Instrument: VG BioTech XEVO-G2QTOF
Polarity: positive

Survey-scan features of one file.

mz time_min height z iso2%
242.983 1.34 1.6e2 - -
147.031 1.34 2.9e2 - -
188.090 1.34 2.8e2 - -
102.052 1.34 2.2e2 - -
229.155 1.34 1.9e2 - -
104.105 1.34 1.3e2 - -
111.009 1.34 1.9e2 - -
147.066 1.34 1.8e2 - -
174.074 1.34 1.5e2 - -
153.125 1.34 1.4e2 - -
230.986 1.34 1.3e2 - -
210.927 1.35 2.8e2 - -
120.066 1.35 2.3e2 - -
147.928 1.35 1.3e2 - -
259.956 1.35 1.3e2 - -
113.963 1.35 3.0e2 - -
437.974 1.35 2.3e2 - -
186.114 1.35 1.6e2 - -
158.043 1.35 1.2e2 - -
182.081 1.36 3.0e2 - -
111.044 1.36 2.4e2 - -
172.979 1.36 2.3e2 - -
307.085 1.36 1.8e2 - -
129.056 1.36 1.7e2 - -
188.127 1.36 1.4e2 - -
393.984 1.36 3.0e2 - -
335.071 1.36 2.2e2 - -
193.070 1.36 2.8e2 - -
116.069 1.36 2.5e2 - -
182.988 1.36 1.8e2 - -
187.943 1.36 1.6e2 - -
182.068 1.37 1.9e2 - -
242.980 1.37 2.1e2 - -
156.966 1.37 2.0e2 - -
127.038 1.38 2.3e2 - -
133.057 1.38 2.0e2 - -
287.983 1.38 1.9e2 - -
343.914 1.38 1.9e2 - -
242.988 1.38 1.3e2 - -
202.952 1.38 3.5e2 - -
210.934 1.38 1.4e2 - -
101.022 1.38 1.4e2 - -
299.936 1.38 1.3e2 - -
157.049 1.38 1.3e2 - -
162.076 1.38 4.2e2 - -
393.992 1.38 1.6e2 - -
145.049 1.39 1.8e2 - -
84.045 1.39 1.7e2 - -
131.053 1.39 1.6e2 - -
344.929 1.39 1.4e2 - -
139.038 1.42 1.5e2 - -
231.094 1.42 1.5e2 - -
335.980 1.42 1.4e2 - -
96.961 1.42 1.2e2 - -
189.035 1.42 1.9e2 - -
230.986 1.42 1.6e2 - -
198.154 1.42 1.4e2 - -
263.956 1.42 3.4e2 - -
144.100 1.43 1.6e2 - -
181.051 1.43 4.4e2 - -
229.155 1.43 3.8e2 - -
153.040 1.43 1.7e2 - -
160.093 1.43 1.4e2 - -
175.023 1.44 3.3e2 - -
117.935 1.44 1.7e2 - -
143.952 1.44 1.6e2 - -
182.985 1.44 1.5e2 - -
381.080 1.44 1.9e2 - -
127.037 1.44 1.9e2 - -
405.007 1.44 1.3e2 - -
85.030 1.44 1.2e2 - -
160.098 1.44 2.4e2 - -
189.043 1.44 1.7e2 - -
158.000 1.44 1.4e2 - -
204.038 1.44 1.2e2 - -
242.985 1.45 2.2e2 - -
184.982 1.45 1.7e2 - -
160.103 1.45 1.6e2 - -
181.056 1.46 3.0e2 - -
202.949 1.46 2.7e2 - -
129.055 1.46 2.3e2 - -
113.966 1.46 2.1e2 - -
118.946 1.46 1.5e2 - -
118.087 1.46 1.2e2 - -
230.991 1.46 3.3e2 - -
158.046 1.46 2.1e2 - -
269.153 1.47 2.6e2 - -
162.073 1.47 2.5e2 - -
335.932 1.47 2.0e2 - -
344.093 1.47 1.6e2 - -
128.947 1.47 1.6e2 - -
138.092 1.48 2.7e2 - -
133.062 1.48 2.3e2 - -
116.071 1.48 1.4e2 - -
343.910 1.48 1.3e2 - -
148.059 1.48 2.1e2 - -
198.154 1.48 2.0e2 - -
128.952 1.48 3.5e2 - -
337.086 1.48 1.7e2 - -
139.041 1.49 1.3e2 - -
174.109 1.49 1.8e2 - -
175.023 1.50 3.6e2 - -
189.039 1.50 1.6e2 - -
292.951 1.50 1.4e2 - -
190.106 1.50 1.3e2 - -
335.942 1.51 3.4e2 - -
287.982 1.51 2.8e2 - -
202.954 1.51 2.7e2 - -
186.956 1.51 2.6e2 - -
263.956 1.51 3.7e2 - -
202.964 1.51 1.5e2 - -
188.089 1.52 3.1e2 - -
144.099 1.52 2.9e2 - -
241.155 1.52 2.1e2 - -
161.960 1.52 1.9e2 - -
147.073 1.52 2.6e2 - -
120.065 1.52 2.2e2 - -
165.057 1.52 2.1e2 - -
130.025 1.52 1.6e2 - -
277.030 1.53 1.5e2 - -
147.078 1.53 2.8e2 - -
113.963 1.53 2.7e2 - -
140.006 1.53 1.3e2 - -
335.938 1.55 3.8e2 - -
229.152 1.55 2.9e2 - -
129.054 1.55 2.2e2 - -
158.003 1.55 1.9e2 - -
184.986 1.55 1.7e2 - -
193.931 1.55 1.6e2 - -
172.062 1.55 1.4e2 - -
206.013 1.55 1.3e2 - -
393.989 1.55 4.9e2 - -
437.964 1.55 4.4e2 - -
144.102 1.55 2.8e2 - -
148.059 1.55 2.0e2 - -
241.150 1.56 2.1e2 - -
158.005 1.56 1.4e2 - -
242.069 1.58 1.4e2 - -
162.075 1.59 2.9e2 - -
202.181 1.59 2.4e2 - -
163.941 1.59 2.2e2 - -
136.075 1.59 2.0e2 - -
299.936 1.59 1.2e2 - -
190.071 1.59 2.6e2 - -
344.098 1.60 2.5e2 - -
251.139 1.60 2.3e2 - -
294.189 1.60 1.9e2 - -
115.039 1.60 1.4e2 - -
149.929 1.60 1.4e2 - -
165.055 1.60 4.6e2 - -
256.129 1.60 2.0e2 - -
147.930 1.60 1.7e2 - -
524.050 1.60 1.3e2 - -
291.955 1.61 3.7e2 - -
219.051 1.61 1.4e2 - -
206.010 1.61 1.8e2 - -
188.093 1.61 4.4e2 - -
228.968 1.61 1.6e2 - -
344.091 1.62 4.0e2 - -
393.993 1.62 1.5e2 - -
193.071 1.62 1.2e2 - -
188.089 1.62 3.0e2 - -
332.559 1.62 2.2e2 - -
202.142 1.62 1.5e2 - -
127.038 1.63 2.3e2 - -
147.026 1.63 1.8e2 - -
159.025 1.63 1.2e2 - -
163.940 1.64 2.0e2 - -
241.153 1.64 2.0e2 - -
153.041 1.64 3.0e2 - -
147.076 1.64 2.7e2 - -
143.959 1.64 2.4e2 - -
133.062 1.64 1.7e2 - -
111.042 1.64 1.6e2 - -
193.930 1.64 1.2e2 - -
135.946 1.64 3.3e2 - -
229.155 1.64 2.6e2 - -
147.029 1.64 1.9e2 - -
332.567 1.64 1.4e2 - -
123.056 1.65 1.9e2 - -
139.965 1.65 1.6e2 - -
189.042 1.65 1.3e2 - -
335.942 1.65 1.7e2 - -
190.073 1.66 2.7e2 - -
142.121 1.66 1.8e2 - -
98.986 1.66 2.4e2 - -
158.116 1.66 1.3e2 - -
202.954 1.67 3.3e2 - -
98.983 1.67 2.6e2 - -
128.950 1.67 4.5e2 - -
135.943 1.67 2.9e2 - -
97.970 1.67 1.3e2 - -
232.157 1.68 1.8e2 - -
130.007 1.68 1.5e2 - -
287.981 1.68 1.5e2 - -
147.070 1.68 1.6e2 - -
161.971 1.68 1.4e2 - -
201.956 1.69 3.1e2 - -
159.026 1.69 1.6e2 - -
159.973 1.69 1.4e2 - -
